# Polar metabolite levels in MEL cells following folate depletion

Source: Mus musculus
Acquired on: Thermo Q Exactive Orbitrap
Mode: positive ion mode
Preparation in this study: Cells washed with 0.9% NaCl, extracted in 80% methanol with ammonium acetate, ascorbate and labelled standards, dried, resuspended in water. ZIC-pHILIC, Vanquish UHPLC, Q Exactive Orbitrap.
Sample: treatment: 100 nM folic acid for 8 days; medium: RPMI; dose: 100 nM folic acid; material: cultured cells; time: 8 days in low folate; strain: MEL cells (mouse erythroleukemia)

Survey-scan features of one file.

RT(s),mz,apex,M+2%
364,207.124,5.9e4,-
364,275.258,5.9e4,-
365,269.088,1.8e5,-
365,155.082,7.7e4,-
365,132.143,7.6e4,-
365,238.227,6.8e4,-
365,143.082,6.6e4,-
365,707.540,6.4e4,-
365,229.043,6.0e4,-
365,425.301,6.0e4,-
366,252.119,1.2e5,-
366,258.109,8.6e4,-
366,323.145,8.3e4,-
366,157.170,7.3e4,-
366,275.233,5.4e4,-
366,166.098,5.3e4,-
366,470.439,5.3e4,-
366,281.174,5.2e4,-
368,137.046,2.9e5,-
368,339.180,8.3e4,-
368,570.457,7.1e4,-
368,228.123,6.7e4,-
368,131.053,5.9e4,-
369,245.222,1.0e5,-
369,314.147,9.3e4,-
369,118.082,5.6e4,-
369,814.686,5.1e4,-
371,199.180,2.8e5,-
371,114.055,1.6e5,-
371,680.479,8.3e4,-
371,332.163,5.6e4,-
372,168.158,8.1e4,-
372,252.054,6.9e4,-
372,321.129,6.9e4,-
372,324.129,5.2e4,-
375,150.052,9.4e4,-
375,151.056,8.8e4,-
375,155.107,6.7e4,-
375,648.461,5.6e4,-
377,168.150,5.6e4,-
377,154.072,5.5e4,-
377,342.227,5.2e4,-
377,70.065,5.1e4,-
378,384.403,2.1e5,-
378,428.084,1.8e5,-
378,410.073,1.0e5,-
378,427.088,6.0e4,-
378,227.103,5.5e4,-
379,185.165,3.0e5,-
379,279.046,1.6e5,-
379,146.060,1.0e5,-
379,166.053,8.2e4,-
379,172.067,6.6e4,-
379,205.087,6.2e4,-
379,451.007,5.6e4,-
379,118.050,5.2e4,-
379,129.102,5.1e4,-
381,182.190,2.3e5,-
381,150.052,1.3e5,-
381,157.072,1.3e5,-
381,156.065,1.0e5,-
381,243.053,9.2e4,-
381,162.998,9.1e4,-
381,215.016,8.5e4,-
381,295.023,8.3e4,-
381,227.079,6.6e4,-
381,245.149,5.5e4,-
381,374.105,5.1e4,-
382,155.069,6.5e5,-
382,199.107,5.2e5,-
382,235.092,4.5e5,-
382,207.061,4.2e5,-
382,238.092,2.9e5,-
382,148.060,2.7e5,-
382,203.103,1.7e5,-
382,162.112,1.6e5,-
382,159.092,1.6e5,-
382,156.078,9.6e4,-
382,137.065,5.5e4,-
384,140.044,1.4e5,-
384,215.131,1.4e5,-
384,228.232,9.1e4,-
384,200.128,5.6e4,-
384,253.997,5.6e4,-
384,180.102,5.2e4,-
385,148.043,2.6e5,-
385,148.025,6.0e4,-
387,158.068,6.6e5,-
387,104.053,3.5e5,-
387,109.063,2.2e5,-
387,150.065,1.5e5,-
387,193.054,1.3e5,-
387,234.982,1.1e5,-
387,102.055,9.9e4,-
387,211.064,6.6e4,-
387,203.183,6.2e4,-
387,388.189,5.7e4,-
387,228.098,5.5e4,-
388,377.162,3.1e5,-
388,151.058,1.4e5,-
388,155.075,1.3e5,-
388,264.155,8.2e4,-
388,240.142,6.4e4,-
388,190.035,6.2e4,-
388,388.254,5.8e4,-
388,448.991,5.6e4,-
388,153.057,5.4e4,-
388,359.204,5.1e4,-
389,353.192,9.1e4,-
391,282.119,6.7e5,-
391,371.148,3.8e5,-
391,426.187,1.9e5,-
391,154.056,1.8e5,-
391,428.084,1.2e5,-
391,348.052,6.9e4,-
391,238.180,5.9e4,-
392,120.065,9.0e4,-
394,325.160,1.7e5,-
394,245.161,9.9e4,-
394,340.268,5.7e4,-
394,261.056,5.7e4,-
394,157.097,5.7e4,-
397,138.055,4.9e5,-
397,371.128,4.7e5,-
397,144.066,4.3e5,-
397,126.055,2.1e5,-
397,168.065,1.7e5,-
397,248.093,1.4e5,-
397,230.083,9.8e4,-
397,467.167,7.5e4,-
397,292.155,7.4e4,-
397,343.097,6.3e4,-
397,365.172,5.5e4,-
397,156.029,5.1e4,-
398,260.053,5.5e5,-
398,293.151,2.8e5,-
398,262.068,1.7e5,-
398,370.132,1.4e5,-
398,247.098,1.2e5,-
398,310.197,1.1e5,-
398,326.070,9.3e4,-
398,465.169,6.1e4,-
398,155.107,5.9e4,-
398,156.987,5.4e4,-
401,129.139,5.3e4,-
403,250.109,1.2e5,-
403,328.086,1.0e5,-
403,169.133,5.5e4,-
404,118.123,1.2e5,-
404,146.118,8.7e4,-
405,90.091,1.7e5,-
405,269.170,8.0e4,-
405,373.144,6.8e4,-
405,211.200,5.6e4,-
410,166.107,2.0e5,-
411,178.123,2.5e5,-
411,139.018,6.9e4,-
411,325.088,6.1e4,-
413,240.156,1.6e5,-
413,238.111,8.3e4,-
413,159.168,8.2e4,-
414,190.012,3.8e5,-
414,153.060,2.6e5,-
414,197.114,2.3e5,-
414,153.054,8.8e4,-
414,125.107,6.7e4,-
414,164.067,6.1e4,-
414,127.087,6.0e4,-
414,762.590,5.5e4,-
414,161.165,5.4e4,-
416,203.139,3.0e5,-
416,212.212,2.3e5,-
416,185.184,2.1e5,-
416,129.102,1.5e5,-
416,286.661,9.7e4,-
416,257.153,5.8e4,-
417,189.179,2.3e5,-
417,157.170,8.9e4,-
417,190.034,5.1e4,-
419,156.150,3.2e5,-
419,177.088,1.5e5,-
419,116.126,1.4e5,-
419,429.245,1.2e5,-
419,132.095,5.2e4,-
420,168.077,2.5e5,-
420,154.134,6.4e4,-
421,126.022,1.3e5,-
421,117.139,1.2e5,-
421,128.953,9.6e4,-
421,198.087,6.1e4,-
421,144.032,6.0e4,-
424,145.170,8.7e4,-
424,246.074,7.5e4,-
424,203.183,5.4e4,-
425,280.150,6.8e4,-
426,166.072,5.4e5,-
426,206.077,8.9e4,-
426,264.155,8.1e4,-
426,245.149,6.6e4,-
426,206.992,6.2e4,-
428,181.028,7.1e5,-
428,140.002,6.9e5,-
428,89.107,4.4e5,-
428,219.097,4.1e5,-
428,142.035,3.9e5,-
428,214.032,3.6e5,-
428,186.196,2.1e5,-
428,166.051,2.1e5,-
428,230.006,1.6e5,-
428,98.975,1.4e5,-
428,149.013,1.1e5,-
428,125.025,1.1e5,-
428,129.139,1.0e5,-
428,147.168,9.8e4,-
428,204.995,9.5e4,-
428,158.012,9.4e4,-
428,245.233,8.2e4,-
428,184.046,7.3e4,-
428,272.138,6.8e4,-
428,257.074,6.6e4,-
428,163.968,6.4e4,-
428,315.172,6.3e4,-
428,186.160,6.3e4,-
428,203.223,5.9e4,-
428,151.012,5.5e4,-
430,307.122,6.5e4,-
431,248.113,4.4e5,-
431,281.076,1.3e5,-
431,251.981,8.7e4,-
431,240.207,8.6e4,-
431,141.066,8.4e4,-
431,274.106,6.8e4,-
431,118.091,6.7e4,-
431,291.166,6.6e4,-
431,168.069,6.5e4,-
431,248.016,6.4e4,-
431,253.067,5.6e4,-
431,361.073,5.6e4,-
432,371.192,1.8e5,-
432,367.197,9.5e4,-
432,312.120,6.0e4,-
432,253.129,5.7e4,-
433,234.145,7.1e5,-
433,374.105,6.0e5,-
433,70.065,5.2e5,-
433,172.060,4.9e5,-
433,205.082,4.4e5,-
433,274.139,3.9e5,-
433,346.055,2.6e5,-
433,284.074,2.2e5,-
433,357.177,2.0e5,-
433,327.166,2.0e5,-
433,201.087,1.7e5,-
433,245.084,1.4e5,-
433,84.044,1.2e5,-
433,390.080,1.2e5,-
433,341.182,1.0e5,-
433,171.076,1.0e5,-
433,246.133,1.0e5,-
433,188.092,8.6e4,-
433,170.081,8.2e4,-
433,396.087,7.8e4,-
433,314.123,7.5e4,-
433,300.048,7.1e4,-
433,129.066,7.1e4,-
433,288.203,5.2e4,-
434,334.113,5.5e5,-
434,397.181,5.0e5,-
434,307.150,4.4e5,-
434,316.102,3.6e5,-
434,469.203,7.6e4,-
435,311.087,5.5e5,-
435,304.150,4.9e5,-
435,194.048,3.9e5,-
435,377.155,3.3e5,-
435,344.145,3.1e5,-
435,467.187,3.0e5,-
435,229.082,2.6e5,-
435,188.055,1.5e5,-
435,196.060,1.4e5,-
435,170.092,1.1e5,-
435,392.119,1.1e5,-
435,170.056,1.1e5,-
435,281.113,1.0e5,-
435,475.216,9.2e4,-
435,254.175,7.1e4,-
435,320.145,6.8e4,-
435,333.069,5.9e4,-
435,295.129,5.4e4,-
438,123.097,4.2e5,-
438,131.118,2.0e5,-
438,96.081,1.7e5,-
438,191.066,1.7e5,-
438,173.056,1.6e5,-
438,358.980,1.4e5,-
438,160.153,1.3e5,-
438,158.137,1.3e5,-
438,146.045,1.1e5,-
438,284.098,9.8e4,-
438,269.211,9.6e4,-
438,409.269,9.0e4,-
438,253.103,8.8e4,-
438,294.122,8.0e4,-
438,309.129,7.6e4,-
438,358.106,7.5e4,-
438,291.640,7.1e4,-
438,305.171,6.8e4,-
438,311.269,6.8e4,-
438,326.071,6.4e4,-
438,266.076,6.4e4,-
438,252.144,6.2e4,-
438,473.102,5.7e4,-
438,304.300,5.7e4,-
438,297.169,5.1e4,-
438,373.241,5.1e4,-
438,364.087,5.1e4,-
440,307.113,5.7e5,-
440,141.139,5.0e5,-
440,87.092,2.4e5,-
440,220.129,1.9e5,-
440,127.050,1.5e5,-
440,168.138,1.5e5,-
440,100.112,1.1e5,-
440,236.998,1.1e5,-
440,171.185,1.1e5,-
440,262.091,1.1e5,-
440,260.196,1.1e5,-
440,292.113,8.8e4,-
440,284.205,8.0e4,-
440,314.095,8.0e4,-
440,267.120,7.0e4,-
440,323.108,6.5e4,-
440,306.300,6.5e4,-
440,367.053,6.4e4,-
440,456.162,6.2e4,-
440,434.142,6.1e4,-
440,442.099,5.7e4,-
442,116.029,6.1e5,-
442,154.044,4.5e5,-
442,194.085,3.7e5,-
442,290.134,3.2e5,-
442,353.120,2.8e5,-
442,221.017,2.6e5,-
442,140.126,2.4e5,-
442,120.066,2.3e5,-
442,343.259,2.1e5,-
442,501.389,1.7e5,-
442,208.045,1.4e5,-
442,337.170,1.3e5,-
442,442.243,1.2e5,-
442,344.262,9.1e4,-
442,530.275,8.8e4,-
442,461.273,8.7e4,-
442,333.172,8.7e4,-
442,457.111,8.5e4,-
442,314.269,7.9e4,-
442,296.149,7.5e4,-
442,400.268,6.9e4,-
442,300.169,6.5e4,-
444,116.060,4.7e5,-
444,219.019,3.0e5,-
444,245.113,2.7e5,-
444,350.326,1.6e5,-
444,502.392,1.2e5,-
444,400.244,1.1e5,-
444,407.177,9.6e4,-
444,527.435,9.5e4,-
444,426.249,9.1e4,-
444,415.211,8.4e4,-
444,279.093,7.8e4,-
444,534.378,7.8e4,-
444,352.061,7.6e4,-
444,310.107,7.3e4,-
444,356.122,7.1e4,-
447,138.053,5.5e5,-
447,185.092,4.0e5,-
447,329.098,3.7e5,-
447,121.087,3.7e5,-
447,228.087,3.7e5,-
447,160.034,3.7e5,-
447,220.093,3.5e5,-
447,354.202,3.2e5,-
447,237.147,3.1e5,-
447,343.174,1.8e5,-
447,236.071,1.6e5,-
447,310.176,1.5e5,-
447,327.008,1.3e5,-
447,468.389,1.0e5,-
447,398.203,9.8e4,-
447,358.118,9.0e4,-
447,368.166,8.4e4,-
448,506.347,1.5e5,-
449,327.158,6.8e5,-
449,124.089,3.3e5,-
449,378.132,2.3e5,-
449,257.124,1.4e5,-
449,174.998,1.3e5,-
449,252.144,1.3e5,-
449,444.160,1.3e5,-
449,507.350,1.2e5,-
